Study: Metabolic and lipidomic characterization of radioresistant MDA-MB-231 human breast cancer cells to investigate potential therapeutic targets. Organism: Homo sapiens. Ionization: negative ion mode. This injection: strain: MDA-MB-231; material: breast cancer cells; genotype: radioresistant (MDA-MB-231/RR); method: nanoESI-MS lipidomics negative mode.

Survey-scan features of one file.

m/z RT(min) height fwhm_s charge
784.4 0.88 5.0e3 12 -
618.1 0.88 3.6e3 5 -
864.6 0.88 3.5e3 7 -
834.1 0.88 3.0e3 1 -
1078.0 0.88 2.7e3 3 -
887.7 0.88 5.8e3 1 -
747.2 0.88 5.2e3 1 -
578.6 0.88 4.1e3 2 -
806.1 0.88 3.7e3 9 -
693.5 0.88 3.4e3 4 -
1069.1 0.88 3.0e3 7 -
559.1 0.88 6.4e3 4 -
508.8 0.88 4.1e3 3 -
811.5 0.88 3.1e3 4 1
611.9 0.88 6.0e3 3 -
590.2 0.88 5.9e3 3 -
761.2 0.88 5.6e3 2 -
761.6 0.88 5.5e3 2 -
511.0 0.88 4.5e3 3 -
776.7 0.88 4.4e3 2 1
581.9 0.88 4.0e3 2 -
1064.5 0.88 3.6e3 12 -
721.5 0.88 3.5e3 4 -
642.2 0.88 3.4e3 3 -
774.7 0.88 3.4e3 2 -
842.5 0.88 2.8e3 2 -
767.4 0.88 2.7e3 4 -
533.0 0.88 2.7e3 4 -
538.5 0.89 6.6e3 25 -
818.4 0.89 6.1e3 4 -
789.7 0.89 6.0e3 3 -
886.3 0.89 4.4e3 3 -
834.6 0.89 4.3e3 5 -
836.5 0.89 4.0e3 5 -
512.2 0.89 3.7e3 9 -
639.7 0.89 3.3e3 8 -
582.4 0.89 6.2e3 11 -
552.2 0.89 4.4e3 13 -
613.8 0.89 4.3e3 3 -
1064.7 0.89 4.3e3 7 -
784.0 0.89 4.2e3 5 -
593.2 0.89 4.1e3 8 -
559.9 0.89 4.1e3 3 -
746.6 0.89 3.8e3 4 -
888.7 0.89 3.4e3 2 -
624.0 0.89 3.2e3 8 -
612.2 0.89 6.1e3 6 -
1040.4 0.89 5.1e3 4 1
805.6 0.89 4.7e3 10 -
632.2 0.89 4.5e3 14 -
833.5 0.89 4.5e3 1 -
618.1 0.89 4.1e3 4 -
589.3 0.89 3.6e3 1 -
1040.8 0.89 3.6e3 5 -
718.6 0.89 5.8e3 5 -
575.9 0.89 4.9e3 8 -
558.6 0.89 4.4e3 1 -
758.3 0.89 4.2e3 1 -
1061.5 0.89 3.2e3 3 1
865.5 0.89 3.2e3 5 1
820.4 0.89 2.9e3 5 -
816.2 0.89 2.9e3 4 -
1039.9 0.89 2.8e3 5 -
611.2 0.89 6.1e3 3 -
835.7 0.89 5.1e3 4 -
1066.0 0.89 4.1e3 9 1
631.0 0.89 3.9e3 11 -
579.7 0.89 3.9e3 6 -
832.0 0.89 3.6e3 11 -
575.4 0.89 3.2e3 5 -
791.4 0.89 2.9e3 8 -
865.6 0.89 2.9e3 5 -
510.2 0.90 4.0e3 15 -
566.7 0.90 3.6e3 2 -
804.6 0.90 3.2e3 5 -
1059.2 0.90 2.7e3 12 -
587.5 0.90 5.0e3 2 -
601.0 0.90 3.0e3 10 -
1068.5 0.90 3.7e3 13 -
633.0 0.90 3.7e3 8 -
775.7 0.90 3.7e3 2 -
599.0 0.90 3.1e3 8 -
534.1 0.90 3.0e3 4 -
567.1 0.90 6.1e3 10 -
748.6 0.90 6.0e3 3 -
722.6 0.90 4.3e3 7 -
773.7 0.90 3.0e3 14 -
745.7 0.90 2.7e3 4 -
615.6 0.90 5.7e3 4 -
580.1 0.91 5.1e3 5 -
761.7 0.91 5.0e3 1 -
588.3 0.91 3.8e3 1 -
567.6 0.91 3.5e3 2 -
549.1 0.91 3.3e3 11 -
631.5 0.91 3.2e3 13 -
811.5 0.91 3.1e3 2 -
1069.5 0.91 2.9e3 17 -
1060.4 0.91 2.7e3 5 -
1042.6 0.91 3.6e3 8 -
744.5 0.91 3.1e3 5 -
510.9 0.91 3.0e3 1 -
592.1 0.91 6.5e3 5 -
589.9 0.91 6.0e3 5 1
784.3 0.91 4.5e3 7 -
539.4 0.91 4.3e3 1 -
749.7 0.91 3.9e3 4 -
806.1 0.91 3.8e3 1 -
1066.9 0.91 4.5e3 6 -
1037.3 0.91 2.9e3 2 -
746.7 0.91 2.8e3 1 -
719.6 0.92 4.3e3 5 -
617.2 0.92 4.1e3 5 -
835.3 0.92 3.7e3 3 -
568.2 0.92 6.6e3 5 -
578.3 0.92 6.0e3 1 -
759.5 0.92 5.4e3 7 -
588.1 0.92 5.0e3 5 -
835.5 0.92 4.5e3 7 -
597.3 0.92 4.4e3 10 -
622.1 0.92 2.9e3 6 -
533.1 0.92 2.9e3 7 -
884.6 0.92 2.8e3 2 -
818.4 0.92 5.7e3 6 -
576.0 0.92 5.4e3 7 -
597.9 0.92 4.1e3 9 -
618.3 0.92 3.2e3 1 -
1030.6 0.92 2.9e3 6 -
1057.7 0.92 2.8e3 4 1
641.1 0.92 2.7e3 4 -
534.5 0.92 5.1e3 6 -
551.0 0.92 4.5e3 5 -
615.0 0.92 4.0e3 19 -
617.9 0.92 3.4e3 3 -
745.5 0.92 3.0e3 4 -
865.5 0.92 2.8e3 2 -
634.1 0.92 2.8e3 10 -
656.1 0.92 2.7e3 4 -
837.8 0.92 2.7e3 3 -
635.1 0.92 2.7e3 3 -
833.9 0.92 2.7e3 2 -
808.6 0.92 5.8e3 8 -
766.6 0.92 5.3e3 4 -
834.4 0.92 4.2e3 6 -
775.5 0.93 3.7e3 6 -
775.7 0.93 3.5e3 1 -
751.6 0.93 3.4e3 4 -
607.2 0.93 4.7e3 2 -
1067.4 0.93 4.0e3 23 -
640.1 0.93 4.0e3 8 -
888.6 0.93 3.9e3 7 -
534.2 0.93 3.8e3 1 -
638.2 0.93 3.0e3 5 -
559.1 0.93 5.8e3 3 -
611.7 0.93 4.7e3 2 -
831.6 0.93 3.5e3 5 -
1069.5 0.93 3.2e3 4 -
803.4 0.93 2.8e3 1 -
864.3 0.93 2.7e3 1 -
565.7 0.93 5.6e3 1 -
776.6 0.93 3.6e3 4 -
1065.2 0.93 3.6e3 8 -
1038.8 0.93 3.2e3 1 -
744.6 0.93 3.1e3 4 -
1012.5 0.93 3.0e3 3 -
783.5 0.93 3.0e3 6 -
1041.7 0.93 2.8e3 2 -
606.8 0.93 6.7e3 8 -
509.1 0.93 5.0e3 5 -
861.7 0.93 4.1e3 7 -
809.4 0.93 3.5e3 1 -
626.2 0.93 3.5e3 12 -
764.4 0.93 3.2e3 4 -
633.9 0.93 3.1e3 5 -
1088.0 0.93 2.8e3 6 -
580.3 0.94 6.0e3 5 -
844.4 0.94 3.1e3 6 -
640.4 0.94 2.8e3 5 -
612.7 0.94 6.5e3 7 -
577.7 0.94 6.4e3 3 -
582.1 0.94 4.8e3 2 -
508.8 0.94 4.7e3 2 -
540.1 0.94 4.3e3 4 1
836.5 0.94 4.0e3 8 -
721.7 0.94 3.7e3 2 -
550.5 0.94 3.6e3 6 -
1068.8 0.94 3.1e3 7 -
888.6 0.94 4.1e3 2 -
1067.5 0.94 3.9e3 19 -
774.5 0.94 3.9e3 4 -
764.5 0.94 3.9e3 7 -
633.3 0.94 3.7e3 7 -
1043.9 0.94 3.2e3 3 -
1042.8 0.94 3.0e3 4 -
1062.9 0.94 2.9e3 5 -
595.9 0.94 6.8e3 2 -
748.5 0.94 6.3e3 5 -
886.6 0.94 6.2e3 3 -
557.0 0.94 5.0e3 6 -
614.3 0.94 4.5e3 5 -
835.8 0.94 4.2e3 2 -
